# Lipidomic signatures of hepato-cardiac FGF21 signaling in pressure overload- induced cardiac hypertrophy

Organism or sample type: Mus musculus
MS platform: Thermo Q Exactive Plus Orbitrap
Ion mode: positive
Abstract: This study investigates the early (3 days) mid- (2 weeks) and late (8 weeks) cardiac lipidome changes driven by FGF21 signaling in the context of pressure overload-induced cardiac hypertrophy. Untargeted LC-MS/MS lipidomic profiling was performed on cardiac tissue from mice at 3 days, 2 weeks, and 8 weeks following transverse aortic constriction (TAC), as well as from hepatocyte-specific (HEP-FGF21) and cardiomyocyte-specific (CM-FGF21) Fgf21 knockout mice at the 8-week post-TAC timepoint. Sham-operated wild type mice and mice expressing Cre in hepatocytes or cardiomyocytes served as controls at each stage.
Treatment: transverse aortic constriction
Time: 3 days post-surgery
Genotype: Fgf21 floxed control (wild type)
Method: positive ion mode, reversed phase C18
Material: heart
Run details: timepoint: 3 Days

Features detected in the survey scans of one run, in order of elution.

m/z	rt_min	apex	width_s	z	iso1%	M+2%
789.5603	7.85	8.1e4	19	-	-	-
211.1326	7.85	7.2e4	32	-	-	-
756.5291	7.87	1.5e5	13	1	66	-
829.6410	7.87	1.3e5	6	-	-	-
175.1228	7.87	1.2e5	72	-	-	-
788.6141	7.87	1.1e5	9	-	-	-
760.5274	7.87	9.5e4	8	-	-	-
536.5034	7.87	9.4e4	6	-	-	-
229.2271	7.87	9.1e4	30	-	-	-
838.6099	7.87	7.3e4	20	-	-	-
416.2486	7.87	7.1e4	28	-	-	-
458.3471	7.87	6.9e4	28	-	-	-
601.5190	7.90	2.5e5	11	1	45	-
840.6213	7.90	9.6e4	23	-	-	-
614.4839	7.90	8.9e4	59	-	-	-
496.4203	7.90	8.1e4	54	-	-	-
330.2633	7.90	7.1e4	30	-	-	-
167.1065	7.90	7.1e4	33	-	-	-
275.2769	7.90	6.6e4	26	-	-	-
861.6468	7.94	1.2e6	11	1	54	-
633.5237	7.94	1.0e6	10	1	47	10
777.5354	7.94	7.5e5	8	-	-	-
534.3892	7.94	5.2e5	11	3	62	-
801.0790	7.94	4.2e5	11	2	99	-
630.5087	7.94	2.3e5	8	-	-	-
807.6348	7.94	2.1e5	12	-	-	-
415.2109	7.94	2.0e5	51	-	-	-
502.3156	7.94	1.8e5	30	1	48	-
788.5585	7.94	1.7e5	15	-	-	-
401.0434	7.94	1.4e5	12	-	-	-
328.1960	7.94	1.2e5	30	-	-	-
864.5737	7.94	1.0e5	15	-	-	-
757.5583	7.94	9.1e4	22	-	-	-
401.2943	7.94	8.2e4	11	-	-	-
745.6156	7.94	7.3e4	8	-	-	-
814.5571	7.96	1.1e6	17	1	49	11
838.5592	7.96	7.3e5	17	1	52	16
875.6630	7.96	6.8e5	11	1	65	20
854.6363	7.96	3.4e5	15	1	55	24
812.4991	7.96	1.8e5	14	1	75	-
390.2761	7.96	1.7e5	10	-	-	-
847.6292	7.96	1.1e5	10	-	-	-
699.1564	7.96	9.3e4	18	-	-	-
300.1440	7.96	8.1e4	55	-	-	-
274.1643	7.96	8.0e4	30	-	-	-
756.5907	7.96	7.3e4	13	-	-	-
274.2735	7.99	2.9e5	68	-	-	-
868.6543	7.99	2.1e5	17	1	75	-
239.1485	7.99	2.0e5	67	-	-	-
736.5282	7.99	1.3e5	11	-	-	-
875.6431	7.99	1.2e5	10	-	-	-
524.6186	7.99	1.1e5	15	-	-	-
390.2480	7.99	1.0e5	29	-	-	-
226.1798	7.99	9.9e4	64	-	-	-
306.1905	7.99	8.2e4	33	-	-	-
416.3001	7.99	7.5e4	32	-	-	-
756.6372	7.99	7.4e4	11	-	-	-
740.6037	8.01	5.8e5	10	1	48	-
354.2843	8.01	3.0e5	72	-	-	-
844.6190	8.01	2.3e5	12	1	56	-
864.6216	8.01	1.5e5	22	1	45	-
725.5323	8.01	1.4e5	7	-	-	-
404.2638	8.01	1.1e5	29	-	-	-
290.2683	8.01	1.1e5	46	-	-	-
516.3317	8.01	9.2e4	53	-	-	-
817.6229	8.01	8.7e4	25	-	-	-
430.3886	8.01	7.2e4	49	-	-	-
434.3107	8.01	6.7e4	24	-	-	-
420.2951	8.01	6.6e4	22	-	-	-
1209.7829	8.02	2.9e5	9	1	66	26
780.5522	8.02	2.4e5	19	-	-	-
388.2687	8.02	1.0e5	24	-	-	-
196.1330	8.02	9.0e4	36	-	-	-
524.8695	8.02	8.5e4	17	-	-	-
358.2582	8.02	7.3e4	27	-	-	-
694.4968	8.02	7.0e4	25	-	-	-
256.2630	8.02	6.7e4	27	-	-	-
186.0579	8.04	5.6e5	35	-	-	-
184.1806	8.04	2.4e5	73	-	-	-
818.5078	8.04	1.6e5	10	1	57	-
438.3783	8.04	1.6e5	67	-	-	-
195.1224	8.04	1.5e5	17	-	-	-
880.6539	8.04	1.2e5	9	1	61	-
364.2323	8.04	1.1e5	20	-	-	-
376.2324	8.04	1.1e5	49	-	-	-
302.3048	8.04	9.1e4	55	-	-	-
320.2061	8.04	8.4e4	29	-	-	-
420.2586	8.04	8.4e4	29	-	-	-
474.2843	8.04	8.2e4	27	-	-	-
162.0759	8.05	1.8e5	58	-	-	-
816.6206	8.05	1.5e5	28	-	-	-
178.1588	8.05	1.5e5	33	-	-	-
222.1121	8.05	1.2e5	57	-	-	-
360.2375	8.05	1.0e5	32	-	-	-
406.2794	8.05	9.3e4	17	-	-	-
170.0962	8.05	7.3e4	17	-	-	-
591.5346	8.06	5.3e5	13	1	47	-
164.1432	8.06	4.1e5	92	-	-	-
240.2430	8.06	2.5e5	76	-	-	-
780.5751	8.06	2.3e5	10	1	50	-
418.2794	8.06	1.0e5	43	-	-	-
446.3107	8.06	9.4e4	29	-	-	-
362.2530	8.06	8.9e4	29	-	-	-
208.1330	8.06	8.9e4	64	-	-	-
366.2480	8.06	8.2e4	33	-	-	-
378.2480	8.06	7.9e4	19	-	-	-
416.3729	8.06	7.6e4	24	-	-	-
424.4870	8.08	2.1e5	70	-	-	-
178.1224	8.08	2.1e5	37	-	-	-
836.5909	8.08	1.3e5	4	-	-	-
348.2374	8.08	8.7e4	32	-	-	-
805.6423	8.10	1.6e5	11	1	49	-
352.2323	8.10	9.3e4	29	-	-	-
462.3056	8.10	8.0e4	30	-	-	-
755.5429	8.10	7.9e4	12	-	-	-
706.5408	8.12	4.5e5	8	1	41	11
214.2275	8.12	1.2e5	32	-	-	-
486.3549	8.12	1.0e5	63	-	-	-
500.3708	8.12	7.4e4	34	-	-	-
800.6283	8.14	3.0e5	11	1	45	-
772.5287	8.14	2.9e5	9	1	58	-
458.3755	8.14	2.7e5	9	1	35	40
719.6058	8.14	2.6e5	11	1	44	-
152.0704	8.14	1.4e5	82	-	-	-
828.5513	8.14	1.3e5	16	1	63	-
814.5736	8.14	1.2e5	5	-	-	-
346.2218	8.14	1.1e5	49	-	-	-
432.2799	8.14	1.0e5	66	-	-	-
258.2787	8.14	8.3e4	53	-	-	-
660.5569	8.14	6.5e4	11	-	-	-
169.1697	8.15	1.6e6	50	1	12	-
764.5580	8.15	4.1e5	12	1	43	-
632.5251	8.15	3.9e5	9	-	-	-
173.2010	8.15	1.9e5	60	-	-	-
754.5393	8.15	1.6e5	12	-	-	-
424.3627	8.15	1.4e5	61	-	-	-
388.2535	8.15	1.3e5	34	-	-	-
230.2475	8.15	1.1e5	22	-	-	-
332.2062	8.15	9.2e4	43	-	-	-
840.5870	8.15	8.4e4	11	-	-	-
390.2844	8.15	8.2e4	23	-	-	-
988.7656	8.15	6.8e4	8	-	-	-
826.6435	8.17	3.4e5	13	1	56	14
460.2685	8.17	1.3e5	32	-	-	-
374.2531	8.17	1.0e5	27	-	-	-
392.2637	8.17	7.8e4	27	-	-	-
932.6220	8.19	2.2e5	8	1	49	-
921.6686	8.19	2.0e5	10	1	61	-
152.1068	8.19	1.5e5	33	-	-	-
879.6218	8.19	1.4e5	7	1	59	-
935.6847	8.19	1.1e5	12	1	58	-
448.2900	8.19	9.2e4	52	-	-	-
372.2222	8.19	8.4e4	31	-	-	-
388.2113	8.19	7.8e4	28	-	-	-
171.1853	8.21	1.1e6	29	1	13	-
788.5203	8.21	4.0e5	13	1	58	-
655.5665	8.21	3.0e5	10	1	49	-
830.6389	8.21	2.9e5	8	1	48	-
344.2273	8.21	1.7e5	68	-	-	-
432.2951	8.21	8.4e4	30	-	-	-
386.2766	8.21	7.8e4	10	-	-	-
302.1956	8.21	7.3e4	55	-	-	-
629.5506	8.22	5.6e5	10	1	43	-
826.5736	8.22	1.8e5	7	1	63	-
889.5791	8.22	9.6e4	8	-	-	-
915.5958	8.22	8.3e4	7	-	-	-
822.5415	8.22	7.3e4	5	-	-	-
852.6583	8.24	4.1e5	7	1	50	-
906.6057	8.24	2.2e5	9	1	60	-
798.5425	8.24	1.2e5	4	1	81	-
853.6418	8.24	7.7e4	15	-	-	-
212.2118	8.25	2.6e5	59	-	-	-
832.5638	8.25	1.7e5	5	1	58	-
713.8326	8.25	1.3e5	5	-	-	-
625.5192	8.25	9.3e4	14	-	-	-
316.2113	8.25	7.8e4	25	-	-	-
892.6539	8.28	1.1e6	25	1	56	-
779.6144	8.28	5.8e5	7	1	50	-
746.5100	8.28	3.9e5	6	1	41	-
390.3101	8.28	3.9e5	9	-	-	-
714.5021	8.28	1.7e5	5	-	-	-
195.1226	8.28	1.7e5	15	-	-	-
893.6367	8.28	1.4e5	10	-	-	-
180.1380	8.28	1.2e5	33	-	-	-
800.5590	8.30	1.4e6	9	1	52	16
872.5537	8.30	2.7e5	7	-	-	-
878.6364	8.30	1.9e5	6	-	-	-
183.1014	8.30	9.3e4	46	-	-	-
807.6087	8.32	4.8e5	9	-	-	-
1448.0457	8.32	4.3e5	8	1	95	43
674.5118	8.32	3.1e5	7	-	-	-
168.1574	8.32	3.1e5	60	-	-	-
583.5080	8.33	2.6e5	12	-	-	-
818.5700	8.35	3.7e5	11	-	-	-
502.2922	8.36	2.8e5	9	-	-	-
833.8080	8.38	9.9e5	10	-	-	-
209.0243	8.38	4.4e5	6	-	-	-
833.6045	8.40	8.9e5	9	-	-	-
834.8703	8.40	5.9e5	14	2	154	-
208.5224	8.40	3.4e5	10	-	-	-
195.1393	8.40	2.7e5	5	-	-	-
226.1197	8.43	3.0e5	9	-	-	-
208.7708	8.44	1.0e6	4	-	-	-
862.6001	8.44	3.4e5	9	-	-	-
747.5975	8.46	3.4e5	18	-	-	-
609.5240	8.46	2.8e5	10	-	-	-
858.5872	8.48	4.9e5	27	-	-	-
767.5770	8.48	2.9e5	22	-	-	-
838.5551	8.48	2.5e5	10	-	-	-
696.5788	8.50	4.2e5	9	-	-	-
791.7780	8.50	4.2e5	11	-	-	-
1458.0866	8.50	3.9e5	12	-	-	-
195.6588	8.50	1.9e5	10	-	-	-
150.1275	8.53	2.4e5	40	-	-	-
166.0625	8.53	1.1e5	10	-	-	-
195.7740	8.53	8.6e4	9	-	-	-
195.5466	8.56	6.4e5	11	-	-	-
1465.1656	8.56	6.0e5	9	1	84	50
574.9174	8.56	5.2e5	12	2	73	-
195.6602	8.56	3.4e5	9	-	-	-
789.7657	8.56	2.8e5	12	-	-	-
1478.1493	8.56	2.8e5	11	-	-	-
195.6846	8.56	2.7e5	9	-	-	-
195.5444	8.56	2.6e5	12	-	-	-
1480.1570	8.56	1.5e5	8	-	-	-
223.1108	8.56	8.7e4	7	-	-	-
780.5527	8.58	1.2e6	10	1	50	-
790.7737	8.58	6.4e5	11	-	-	-
856.5602	8.58	2.2e5	15	1	71	-
183.7657	8.58	2.0e5	6	-	-	-
733.9105	8.58	1.8e5	10	-	-	-
792.7820	8.58	1.7e5	6	-	-	-
367.3074	8.58	1.6e5	6	-	-	-
424.3625	8.58	1.4e5	26	-	-	-
873.5598	8.58	1.1e5	9	-	-	-
389.3964	8.58	1.1e5	7	-	-	-
355.2834	8.58	9.5e4	15	-	-	-
790.5373	8.61	2.4e5	28	-	-	-
328.1959	8.61	1.3e5	7	-	-	-
169.0855	8.61	1.1e5	23	-	-	-
605.5499	8.63	4.9e5	17	-	-	-
772.5236	8.63	3.9e5	12	-	-	-
1490.1101	8.63	2.0e5	11	1	102	66
214.2274	8.63	1.4e5	23	-	-	-
396.3314	8.63	1.3e5	29	-	-	-
486.5027	8.63	1.2e5	26	-	-	-
297.2419	8.63	1.2e5	13	-	-	-
458.4714	8.63	1.0e5	13	-	-	-
227.1274	8.63	1.0e5	8	-	-	-
586.5225	8.63	9.9e4	5	-	-	-
806.6060	8.65	1.6e6	14	1	58	16
792.6210	8.65	4.8e5	11	1	45	-
338.3410	8.65	2.0e5	27	-	-	-
882.6045	8.65	1.6e5	10	-	-	-
199.0730	8.65	1.0e5	19	-	-	-
164.1432	8.66	4.0e5	20	-	-	-
837.5464	8.66	3.1e5	20	-	-	-
368.4243	8.66	2.3e5	33	-	-	-
222.1484	8.66	1.0e5	23	-	-	-
330.3360	8.66	7.3e4	5	-	-	-
169.1697	8.68	1.3e6	22	-	-	-
171.1489	8.68	6.1e5	68	-	-	-
528.4099	8.68	1.8e5	22	-	-	-
178.1224	8.68	1.8e5	14	-	-	-
239.1484	8.68	1.6e5	35	-	-	-
195.1224	8.68	1.5e5	11	-	-	-
732.5536	8.68	1.4e5	14	-	-	-
175.1227	8.68	1.1e5	9	-	-	-
171.1853	8.69	9.6e5	15	-	-	-
758.5545	8.69	3.4e5	8	-	-	-
848.6133	8.69	3.1e5	13	-	-	-
212.2118	8.69	2.5e5	29	-	-	-
240.2430	8.69	1.9e5	27	-	-	-
816.5894	8.69	1.9e5	26	-	-	-
773.6127	8.69	1.5e5	11	-	-	-
652.7775	8.69	1.2e5	4	-	-	-
290.2684	8.69	8.5e4	10	-	-	-
840.5738	8.71	1.0e6	22	1	64	-
186.0578	8.71	3.1e5	30	-	-	-
186.8512	8.71	1.9e5	14	-	-	-
482.4045	8.71	1.4e5	22	-	-	-
438.3784	8.71	1.4e5	21	-	-	-
570.4573	8.71	1.3e5	11	-	-	-
186.8491	8.71	1.1e5	14	-	-	-
1434.0878	8.72	2.1e5	9	1	96	-
746.5725	8.72	1.8e5	5	-	-	-
173.2010	8.72	1.6e5	17	-	-	-
719.5790	8.72	1.5e5	13	-	-	-
1156.3252	8.72	1.1e5	4	-	-	-
660.4891	8.72	9.5e4	9	-	-	-
186.9796	8.72	8.3e4	11	-	-	-
386.2530	8.72	7.7e4	12	-	-	-
346.2217	8.72	7.1e4	9	-	-	-
798.5395	8.73	4.1e5	17	1	57	-
424.4868	8.73	2.2e5	13	-	-	-
344.2271	8.73	2.0e5	29	-	-	-
158.1537	8.73	1.3e5	17	-	-	-
152.0704	8.73	1.1e5	23	-	-	-
313.2730	8.73	1.1e5	25	-	-	-
186.9728	8.73	9.1e4	9	-	-	-
836.5442	8.76	4.2e5	18	-	-	-
1491.1816	8.76	2.3e5	14	1	100	-
178.1587	8.76	2.0e5	22	-	-	-
210.1961	8.76	2.0e5	28	-	-	-
199.0750	8.76	1.9e5	17	-	-	-
789.0416	8.76	1.5e5	12	-	-	-
199.2090	8.76	1.1e5	16	-	-	-
199.1920	8.76	1.0e5	13	-	-	-
556.4419	8.76	8.4e4	9	-	-	-
730.5729	8.76	8.3e4	7	-	-	-
179.1064	8.78	1.1e5	13	-	-	-
374.2531	8.78	7.9e4	12	-	-	-
822.5998	8.80	1.3e6	12	1	49	-
610.1836	8.80	5.1e5	10	1	50	36
765.5990	8.80	4.0e5	13	-	-	-
703.5754	8.80	1.7e5	27	-	-	-
346.3097	8.80	1.5e5	31	-	-	-
791.5399	8.80	1.3e5	19	-	-	-
302.3046	8.80	1.1e5	18	-	-	-
722.5100	8.80	1.1e5	7	-	-	-
176.1279	8.80	9.5e4	19	-	-	-
758.6114	8.83	1.2e6	11	1	27	-
171.1489	8.83	5.2e5	6	-	-	-
714.1654	8.83	2.3e5	13	-	-	-
1162.8572	8.83	2.3e5	11	2	105	-
686.5717	8.83	1.8e5	28	-	-	-
780.0569	8.83	1.7e5	7	-	-	-
452.3939	8.83	1.0e5	15	-	-	-
574.5538	8.83	9.9e4	9	-	-	-
208.1329	8.83	7.3e4	16	-	-	-
730.5392	8.84	1.2e6	10	1	55	-
190.2678	8.84	3.4e5	12	-	-	-
864.5743	8.84	2.3e5	21	1	84	-
779.6023	8.84	2.1e5	15	-	-	-
820.6433	8.84	1.9e5	16	-	-	-
1169.3333	8.84	1.9e5	12	-	-	-
861.7030	8.84	1.7e5	14	-	-	-
759.5582	8.84	1.5e5	11	3	192	-
283.1745	8.84	1.4e5	21	-	-	-
190.0188	8.84	8.5e4	10	-	-	-
798.5987	8.86	1.1e6	14	1	53	17
190.2703	8.86	8.2e5	12	-	-	-
706.5751	8.86	6.3e5	16	1	46	-
563.0560	8.86	5.2e5	9	3	89	-
522.5967	8.86	2.9e5	10	-	-	-
761.2738	8.86	2.6e5	19	1	46	-
760.3481	8.86	2.3e5	15	-	-	-
388.2533	8.86	1.5e5	31	-	-	-
526.4307	8.86	1.4e5	8	-	-	-
759.9999	8.86	1.3e5	12	-	-	-
717.5244	8.86	1.2e5	14	-	-	-
780.5870	8.88	9.2e5	14	1	64	-
844.0788	8.88	3.6e5	11	2	110	-
771.5725	8.88	2.7e5	11	2	72	-
1151.8641	8.88	1.8e5	11	2	86	-
745.5577	8.88	1.5e5	14	-	-	-
1488.1237	8.88	1.5e5	12	-	-	-
170.0962	8.88	1.1e5	21	-	-	-
182.1650	8.88	9.4e4	24	-	-	-
783.6355	8.90	1.6e6	15	1	52	13
820.5847	8.90	1.2e6	14	1	52	-
791.5791	8.90	2.9e5	9	-	-	-
837.5914	8.90	1.4e5	6	-	-	-
228.2318	8.90	1.3e5	20	-	-	-
818.6374	8.91	1.0e6	20	1	52	-
784.5682	8.91	3.2e5	12	-	-	-
886.6304	8.91	2.2e5	11	1	70	-
742.5411	8.91	1.6e5	12	-	-	-
162.0758	8.91	1.4e5	18	-	-	-
300.2011	8.91	1.4e5	28	-	-	-
156.1381	8.91	1.1e5	17	-	-	-
328.1958	8.91	1.0e5	11	-	-	-
523.5997	8.91	1.0e5	6	-	-	-
760.8941	8.93	2.0e5	8	-	-	-
761.2631	8.93	1.9e5	11	-	-	-
655.5657	8.93	1.3e5	10	-	-	-
152.1067	8.93	1.3e5	25	-	-	-
636.9731	8.93	1.0e5	5	-	-	-
374.3409	8.93	7.7e4	8	-	-	-
238.2273	8.94	2.0e5	18	-	-	-
170.1730	8.94	1.6e5	16	-	-	-
804.6222	8.97	3.2e5	17	-	-	-
1487.1217	8.97	2.6e5	11	-	-	-
708.5117	8.97	2.1e5	11	-	-	-
709.5143	8.97	1.6e5	6	-	-	-
751.5638	8.99	5.0e5	7	-	-	-
194.0799	8.99	3.2e5	12	-	-	-
274.2734	8.99	2.4e5	33	-	-	-
194.2014	8.99	1.3e5	5	-	-	-
415.2109	8.99	1.3e5	31	-	-	-
814.5335	9.02	1.1e6	29	1	48	-
759.5741	9.02	7.9e5	21	-	-	-
806.6050	9.02	7.4e5	11	1	55	-
732.5900	9.02	5.7e5	10	-	-	-
651.5005	9.03	7.5e5	13	-	-	-
865.6397	9.03	2.1e5	15	-	-	-
196.2466	9.03	1.9e5	10	-	-	-
720.5534	9.03	1.8e5	8	-	-	-
194.0777	9.03	1.7e5	10	-	-	-
196.3796	9.03	1.3e5	6	-	-	-
